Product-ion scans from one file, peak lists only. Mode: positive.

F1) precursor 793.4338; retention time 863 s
MZ	Intensity
147.082	6
363.929	10
485.277	6
627.367	9
669.215	8
697.093	9
723.422	7
757.190	6
773.496	6
786.817	10
788.476	8
788.529	8
791.367	6
791.421	8
793.431	50
793.436	48
793.440	100
793.445	29

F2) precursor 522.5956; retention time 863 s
MZ	Intensity
522.283	3
522.528	7
522.597	68
522.604	100
522.611	40

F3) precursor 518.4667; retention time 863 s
MZ	Intensity
102.092	8
111.093	11
169.143	6
199.158	6
211.182	7
211.187	4
212.180	5
219.088	9
461.470	4
518.465	65
518.469	30
518.472	100

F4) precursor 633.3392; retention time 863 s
MZ	Intensity
111.041	10
112.051	10
127.037	17
139.113	16
156.080	14
207.105	12
492.107	12
498.387	4
527.249	7
565.199	7
577.392	8
597.364	9
625.385	12
631.443	4
633.334	100
633.338	46
633.342	38
633.346	36

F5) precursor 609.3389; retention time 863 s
MZ	Intensity
131.075	1
609.342	100
609.346	40

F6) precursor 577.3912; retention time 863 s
MZ	Intensity
121.068	7
277.217	9
309.030	5
423.123	1
559.391	4
560.386	8
562.910	9
575.404	8
577.392	100

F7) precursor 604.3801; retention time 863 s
MZ	Intensity
121.066	51
121.069	26
163.080	33
177.132	100
178.138	14
207.105	22
208.107	13
219.140	18
263.168	82
264.168	12
265.176	12
296.160	15
475.231	17
475.245	28
531.303	16
587.364	11
602.399	16
604.387	51

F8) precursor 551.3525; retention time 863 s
MZ	Intensity
97.026	38
111.046	33
128.148	45
145.124	42
178.081	31
360.132	23
549.327	38
549.349	13
549.394	16
551.351	28
551.355	100
551.358	72

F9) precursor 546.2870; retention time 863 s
MZ	Intensity
103.078	24
156.080	18
157.080	33
411.079	14
463.168	20
463.287	15
529.258	13
546.290	100

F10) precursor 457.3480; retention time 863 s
MZ	Intensity
95.087	8
264.207	10
323.124	12
343.229	4
372.169	5
385.288	9
407.310	13
439.350	10
441.323	2
457.351	100

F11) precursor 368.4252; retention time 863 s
MZ	Intensity
368.426	44
368.429	100
368.432	13
368.456	5

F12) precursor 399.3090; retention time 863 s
MZ	Intensity
100.077	4
126.063	10
156.139	8
166.095	8
271.156	2
301.147	5
341.274	3
353.259	1
357.145	5
357.148	6
358.146	7
399.306	35
399.310	41
399.313	100

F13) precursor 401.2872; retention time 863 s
MZ	Intensity
199.077	2
245.113	3
299.165	2
300.155	2
300.172	2
401.286	15
401.289	23
401.292	100

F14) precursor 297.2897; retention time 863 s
MZ	Intensity
97.102	36
111.114	48
139.149	41
167.180	37
186.226	29
254.284	44
297.290	40
297.293	100

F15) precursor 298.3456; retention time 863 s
MZ	Intensity
97.105	5
98.111	9
102.041	3
125.133	7
125.135	5
141.103	10
186.222	5
254.284	7
254.287	10
254.289	5
298.348	100

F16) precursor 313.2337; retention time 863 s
MZ	Intensity
312.252	5
312.831	1
313.200	4
313.236	100
313.239	82
313.242	38

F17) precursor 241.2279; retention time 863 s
MZ	Intensity
110.110	48
114.130	37
158.189	56
198.224	40
199.227	34
224.205	8
241.229	100

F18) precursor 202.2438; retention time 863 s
MZ	Intensity
114.128	11
116.146	58
117.147	63
202.247	100

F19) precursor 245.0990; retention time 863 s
MZ	Intensity
162.947	6
215.091	12
245.100	47
245.103	100

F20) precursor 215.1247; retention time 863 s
MZ	Intensity
214.097	12
214.121	14
215.098	21
215.125	57
215.130	100
215.202	14

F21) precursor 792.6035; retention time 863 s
MZ	Intensity
128.146	5
130.161	100
131.163	7
792.608	6

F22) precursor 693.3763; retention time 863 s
MZ	Intensity
142.062	23
156.078	42
171.066	29
487.270	12
539.247	21
558.218	24
691.426	23
693.372	100
693.377	30
693.381	46
693.385	46

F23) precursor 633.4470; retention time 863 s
MZ	Intensity
133.087	100
200.241	46
201.242	42
406.150	74
436.238	68
565.380	30
586.376	30
621.440	73
628.472	49
628.500	55
631.347	37
631.419	13
633.453	76

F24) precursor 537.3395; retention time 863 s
MZ	Intensity
126.063	2
469.167	8
470.173	8
497.291	2
537.337	50
537.341	41
537.345	100

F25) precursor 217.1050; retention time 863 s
MZ	Intensity
217.102	16
217.105	20
217.107	100
217.109	22
217.112	14
217.128	10

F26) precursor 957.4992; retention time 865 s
MZ	Intensity
153.054	20
178.993	18
446.834	9
593.431	26
957.500	100

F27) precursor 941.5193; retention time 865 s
MZ	Intensity
99.081	27
133.985	10
200.241	14
478.855	9
607.378	8
819.314	4
939.488	9
939.555	13
941.518	61
941.528	100

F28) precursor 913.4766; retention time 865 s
MZ	Intensity
437.877	26
849.495	29
909.554	7
910.498	17
913.471	59
913.485	100

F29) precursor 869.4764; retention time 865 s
MZ	Intensity
550.116	4
709.481	15
867.520	21
869.471	100
869.485	78

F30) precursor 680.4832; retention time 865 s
MZ	Intensity
125.063	18
524.416	27
607.394	8
663.455	100
663.471	76
664.445	29
664.465	54
665.471	19
666.352	15

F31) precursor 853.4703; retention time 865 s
MZ	Intensity
111.041	3
625.314	13
737.444	3
745.512	4
810.423	10
851.458	5
853.465	61
853.479	100

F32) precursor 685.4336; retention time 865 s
MZ	Intensity
100.117	2
101.063	2
111.046	3
559.518	1
667.474	1
685.431	28
685.435	27
685.439	100

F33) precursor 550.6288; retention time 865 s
MZ	Intensity
548.342	2
550.628	100

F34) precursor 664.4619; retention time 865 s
MZ	Intensity
133.089	39
145.121	49
217.184	57
279.164	27
361.299	32
561.112	14
664.465	61
664.469	100

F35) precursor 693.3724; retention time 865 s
MZ	Intensity
112.054	27
113.090	6
142.064	41
200.104	14
438.936	15
616.416	20
624.252	7
626.299	12
640.281	3
691.347	6
691.389	7
693.368	34
693.372	51
693.377	50
693.381	100

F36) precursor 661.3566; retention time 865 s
MZ	Intensity
113.062	3
233.043	4
257.142	5
275.171	10
277.169	8
509.131	11
527.159	4
659.310	7
659.346	6
661.356	100

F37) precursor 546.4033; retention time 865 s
MZ	Intensity
100.115	53
112.051	67
122.069	50
130.159	48
180.944	10
403.235	9
411.111	51
412.301	19
417.241	42
487.368	45
546.405	51
546.409	100

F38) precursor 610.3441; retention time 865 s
MZ	Intensity
105.069	10
121.064	9
125.102	10
149.102	11
197.082	16
221.090	15
222.088	10
389.166	14
491.290	13
576.295	13
578.129	11
595.330	17
595.349	11
610.338	40
610.341	86
610.345	33
610.349	100
610.353	40

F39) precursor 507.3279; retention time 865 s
MZ	Intensity
126.067	9
155.069	11
253.046	3
325.084	11
336.259	7
359.266	7
371.130	7
441.293	9
507.324	25
507.328	100
507.331	47
507.335	54

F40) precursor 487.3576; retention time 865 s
MZ	Intensity
108.083	7
130.065	13
133.089	8
399.262	7
471.336	8
485.343	9
487.358	52
487.365	100

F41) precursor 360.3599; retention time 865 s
MZ	Intensity
185.212	8
360.363	100

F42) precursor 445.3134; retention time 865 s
MZ	Intensity
102.127	6
198.153	4
343.215	5
377.213	5
383.176	6
398.779	2
399.048	2
399.250	6
399.291	3
400.258	10
445.312	29
445.316	30
445.319	100

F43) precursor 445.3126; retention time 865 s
MZ	Intensity
289.218	4
321.215	4
445.316	100

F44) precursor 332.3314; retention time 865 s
MZ	Intensity
103.057	5
119.087	8
176.146	3
240.270	7
332.333	81
332.336	100

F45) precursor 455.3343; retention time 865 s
MZ	Intensity
173.121	4
251.184	14
318.110	14
333.200	13
341.884	13
395.272	14
397.937	11
445.316	9
445.319	18
450.372	17
451.207	13
453.214	7
455.329	26
455.332	39
455.336	25
455.339	100

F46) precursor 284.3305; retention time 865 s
MZ	Intensity
284.238	1
284.297	8
284.302	4
284.331	60
284.334	100
284.337	61
284.827	7

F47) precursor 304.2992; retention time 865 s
MZ	Intensity
198.227	1
212.238	7
212.240	2
212.242	2
213.247	2
304.301	34
304.303	100

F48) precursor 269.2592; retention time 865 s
MZ	Intensity
100.114	8
102.128	12
114.130	4
142.164	5
184.209	8
186.224	100
187.228	10
269.263	10

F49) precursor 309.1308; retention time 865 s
MZ	Intensity
112.079	8
174.014	9
309.133	100

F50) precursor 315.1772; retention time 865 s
MZ	Intensity
133.089	17
161.020	21
179.029	12
179.032	26
215.065	13
231.069	14
232.108	25
269.143	20
283.120	17
313.161	11
315.177	46
315.180	100

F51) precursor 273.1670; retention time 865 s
MZ	Intensity
189.055	4
273.169	100

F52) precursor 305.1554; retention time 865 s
MZ	Intensity
263.971	10
305.159	100

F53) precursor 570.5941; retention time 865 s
MZ	Intensity
99.118	11
269.307	6
570.592	59
570.600	100

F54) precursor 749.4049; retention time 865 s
MZ	Intensity
101.063	32
165.090	28
260.128	23
738.371	28
739.406	33
745.438	22
746.021	11
746.470	18
747.394	23
749.396	43
749.409	100

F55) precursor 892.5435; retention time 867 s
MZ	Intensity
103.055	19
105.070	19
105.074	53
113.035	11
117.094	21
133.087	100
133.089	31
148.086	32
149.098	20
225.131	26
225.134	17
375.230	15
658.454	19
889.642	24
892.534	36
892.539	29
892.544	27
892.548	44

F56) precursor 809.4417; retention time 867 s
MZ	Intensity
105.070	11
213.109	7
609.342	5
723.418	3
742.103	7
761.427	1
807.537	7
809.433	32
809.442	26
809.447	100
809.451	34

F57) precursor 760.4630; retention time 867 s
MZ	Intensity
105.070	89
105.072	100
105.074	37
121.066	32
131.091	32
133.087	37
133.091	25
225.131	27
269.263	26
711.351	26
754.496	29
757.468	41
757.472	31
757.477	30
758.460	29
760.459	47
760.463	54
760.468	45

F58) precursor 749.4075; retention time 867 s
MZ	Intensity
188.070	15
209.121	8
520.255	10
615.180	8
668.291	8
680.034	6
681.320	7
738.414	9
744.459	8
747.347	9
747.390	6
747.399	5
747.420	7
749.400	17
749.405	29
749.409	100
749.413	68
749.417	40

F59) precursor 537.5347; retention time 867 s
MZ	Intensity
109.100	3
281.299	15
282.278	5
282.283	13
282.302	4
283.288	2
286.111	1
299.307	24
300.311	6
301.317	2
520.529	1
537.539	100

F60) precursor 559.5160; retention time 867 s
MZ	Intensity
559.518	100
559.522	72
559.548	6

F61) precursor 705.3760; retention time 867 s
MZ	Intensity
99.082	14
123.046	13
135.006	11
488.971	7
553.245	10
593.265	6
622.425	5
641.273	8
703.366	24
703.437	5
705.375	30
705.379	41
705.383	100

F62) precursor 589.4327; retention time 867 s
MZ	Intensity
119.049	22
123.116	12
415.264	3
447.446	17
468.910	17
469.214	14
523.388	14
525.520	4
538.426	12
573.396	11
573.404	19
574.415	24
587.356	8
587.425	12
589.426	20
589.430	100
589.434	17
589.438	34

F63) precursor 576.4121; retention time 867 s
MZ	Intensity
120.056	23
121.068	27
133.091	21
150.101	29
365.257	30
439.154	23
447.255	34
449.269	26
559.373	24
559.380	16
559.388	34
559.391	19
560.386	25
574.403	13
576.405	23
576.412	86
576.416	100
576.420	82

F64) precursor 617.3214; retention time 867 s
MZ	Intensity
101.060	35
140.082	13
156.080	29
171.103	19
314.858	29
483.177	34
556.159	40
583.235	27
609.342	36
610.341	100
615.325	23

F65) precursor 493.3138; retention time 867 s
MZ	Intensity
153.054	5
155.069	6
339.219	5
356.157	2
446.240	5
491.308	5
493.313	36
493.317	100
493.320	19

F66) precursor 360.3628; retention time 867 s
MZ	Intensity
107.074	9
119.087	7
268.309	7
360.366	100

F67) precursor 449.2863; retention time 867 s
MZ	Intensity
98.036	2
111.044	2
112.047	2
127.039	2
127.041	3
156.078	3
173.121	4
280.134	2
283.333	1
383.049	2
404.264	2
418.184	2
447.325	2
449.286	27
449.289	100
449.293	33

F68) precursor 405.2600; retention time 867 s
MZ	Intensity
136.123	22
142.064	16
336.184	18
405.262	100

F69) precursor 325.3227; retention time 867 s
MZ	Intensity
100.112	14
100.123	12
102.093	13
112.119	12
282.326	16
325.321	13
325.324	46
325.326	100

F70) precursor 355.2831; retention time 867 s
MZ	Intensity
185.130	5
236.248	9
292.276	8
310.880	1
355.281	100
355.284	51
355.287	27

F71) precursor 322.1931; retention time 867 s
MZ	Intensity
108.059	99
112.114	32
121.055	50
122.061	41
122.062	29
128.065	34
136.077	100
137.083	48
145.092	39
145.094	33
146.093	29
160.113	39
161.119	42
170.096	34
171.093	42
224.118	38
322.190	29
322.196	58

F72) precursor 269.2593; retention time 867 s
MZ	Intensity
97.101	7
100.115	8
100.118	8
102.128	8
102.130	11
102.132	10
111.116	6
114.128	16
114.130	5
114.131	7
184.209	11
186.222	28
186.224	53
186.226	100
187.230	7
269.263	20

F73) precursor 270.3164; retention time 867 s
MZ	Intensity
186.224	2
186.226	1
270.317	32
270.319	100

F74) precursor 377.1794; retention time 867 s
MZ	Intensity
126.979	4
158.965	4
174.938	5
176.835	2
241.008	7
242.931	3
303.144	6
303.147	7
308.122	6
309.033	2
375.184	5
377.177	21
377.180	100
377.183	44

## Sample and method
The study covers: Penicillium atramentosum, Vibrio cholerae O1 biovar El Tor
Acquired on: timsTOF fleX
Study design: Raw timsTOF fleX data were converted to open formats (mzML, imzML) with the TIMSCONVERT workflow to preserve ion mobility data. Samples include extracts from Penicillium atramentosum and Vibrio cholerae, alongside a methanol solvent control.
Preparation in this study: LC-TIMS-MS/MS and MALDI-TIMS-qTOF imaging on a timsTOF fleX; samples at 1 mg/mL in methanol.
Method: timsTOF fleX
Title: TIMSCONVERT Raw Data LC-TIMS-MS/MS MALDI-TIMS-qTOF-DD MAALDI-TIMS-qTOF-IMS
